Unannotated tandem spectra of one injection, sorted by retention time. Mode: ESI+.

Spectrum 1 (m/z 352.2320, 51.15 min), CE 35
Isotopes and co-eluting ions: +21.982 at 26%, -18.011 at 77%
334.3092 999
288.8040 566
122.9304 459
178.9428 145
328.7408 107
307.9076 107
293.2908 100
151.9087 100
287.9708 97
215.1848 82
113.0508 81
131.0362 80
206.2257 79
151.0163 75
313.8398 73
101.0696 70
138.8866 66
335.0533 66
223.0475 59
264.1874 51
250.1700 47
302.9137 43
325.1922 43
316.1864 37
202.1844 34
307.1788 32
275.1750 30
306.0221 28
230.1692 28
133.1589 28
179.9904 26
263.1262 26
268.2190 26
270.7142 25

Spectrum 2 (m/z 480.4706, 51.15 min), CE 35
462.2800 999
463.1750 486
423.0056 464
416.7484 460
461.1698 353
353.9221 343
279.8415 341
201.2339 285
430.3126 255
352.3997 239
438.4846 239
343.2902 239
183.1379 206
377.4326 200
162.9903 170
393.4034 156
442.8048 154
382.2312 153
375.8095 128
169.0679 118
348.1172 111
322.9124 104
138.8694 104
224.7771 104
229.1341 104
198.9059 98
426.3168 93
283.1279 91
223.0764 79
419.3405 78
335.1880 78
255.0711 72
388.4074 72
444.9762 71
286.8832 71
363.7153 71

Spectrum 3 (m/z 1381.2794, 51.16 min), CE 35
1299.2179 999

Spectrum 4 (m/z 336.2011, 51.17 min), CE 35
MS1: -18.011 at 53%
318.0800 999
123.0564 532
319.0244 395
301.0670 289
143.0521 234
290.8286 223
261.0554 222
227.7733 218
251.0479 183
295.1138 149
279.2376 139
254.9957 129
218.8592 106
172.9236 105
163.1826 94
237.2766 92
308.3554 91
169.1548 88
242.8597 86
292.1784 83
101.0515 83
241.2683 82
165.0997 82
115.0951 82
300.1287 77
242.1438 77
181.0015 75
138.9818 73
166.9809 70
293.1213 66
294.2058 61
161.1097 60
201.0535 57
210.0907 55
281.0990 55
187.8659 52

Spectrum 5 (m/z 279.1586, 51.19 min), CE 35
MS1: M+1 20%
204.7901 999
148.9933 288
261.0801 153
221.1366 61
167.0116 60
222.9280 46
81.0822 33
237.9769 31
232.8654 31
219.0895 30
235.0211 29
243.0000 28
181.1408 28
253.2959 25
147.0730 23
179.0261 22
251.0912 21
152.9894 20

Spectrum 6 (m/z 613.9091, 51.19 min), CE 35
559.6381 999
595.0785 829
498.2720 819
544.8925 550
269.0965 492
340.1700 488
417.8755 444
596.4399 404
547.1381 370
567.8998 367
485.7949 327
357.2324 287
577.4460 280
222.2060 238
409.2440 224
351.2902 183

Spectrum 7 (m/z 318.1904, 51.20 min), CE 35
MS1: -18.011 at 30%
300.9252 999
300.2018 506
272.9236 298
262.1523 147
255.1552 106
259.1623 103
159.0136 103
160.8923 75
242.9929 71
294.7650 54
251.2820 54
196.1562 52
254.0171 51
290.2886 50
248.2113 45
221.1719 45
172.1397 45
287.2522 45
277.1351 40
215.2539 39
183.0542 39
257.9932 38
144.9302 37
246.2818 36
269.8566 36
224.0261 34
171.1847 32
230.0486 30
280.2588 29
106.9095 29
120.9942 26
214.1876 26
186.2242 26
132.9569 26
179.1896 25
137.0387 24

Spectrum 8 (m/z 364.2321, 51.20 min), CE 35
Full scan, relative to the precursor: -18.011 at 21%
346.0871 999
290.1979 338
169.0529 275
306.1466 247
323.0324 203
347.2354 184
108.9785 153
341.2644 142
319.0703 128
233.1092 113
328.6793 108
115.0424 107
143.0781 106
301.1403 104
158.8134 93
287.3388 87
320.9337 86
331.1907 81
209.0735 75
320.0692 69
236.0532 69
260.2628 66
277.1763 63
146.8990 60
305.1855 54
317.8925 54
251.2587 53
107.8716 48
322.2822 45
203.2036 41
123.1482 41
292.0793 36
323.8559 36
105.1337 36
308.3719 36
205.1606 34

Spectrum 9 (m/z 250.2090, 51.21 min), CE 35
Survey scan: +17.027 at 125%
174.0242 999
232.1276 515
208.8641 351
115.8774 215
233.1390 187
172.9845 184
135.9836 149
204.0986 148
117.0932 118
162.1763 105
115.0014 104
118.0639 101
206.0319 95
148.1864 66
190.0750 63
191.1154 41
174.9698 41
219.1140 39
166.1027 37
194.2105 37
94.9588 35
226.9635 28
102.0104 26
192.1656 25
78.8692 23
142.0467 22
162.9758 21

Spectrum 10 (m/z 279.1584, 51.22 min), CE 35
204.8686 999
148.9902 262
260.9858 182
221.0256 98
237.1632 62
235.0291 56
166.9298 51
223.1773 44
260.1582 41
192.9900 40
243.2863 34
237.9756 33
95.0252 31
123.0592 28
206.9511 25

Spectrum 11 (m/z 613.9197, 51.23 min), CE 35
595.9097 999
221.9899 435
357.3618 379
554.5029 306
605.0845 296
341.1115 274
552.6839 270
495.2777 194
541.4251 175
393.4205 173
573.0228 164
363.0971 164
555.3605 149
585.9517 139
564.6185 116
385.0718 97

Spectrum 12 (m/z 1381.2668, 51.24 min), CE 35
1267.2512 999

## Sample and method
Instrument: LTQ-FT (Thermo Fisher Scientific)
Sample: a blank or control run
Data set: LC-MS analysis of parsley
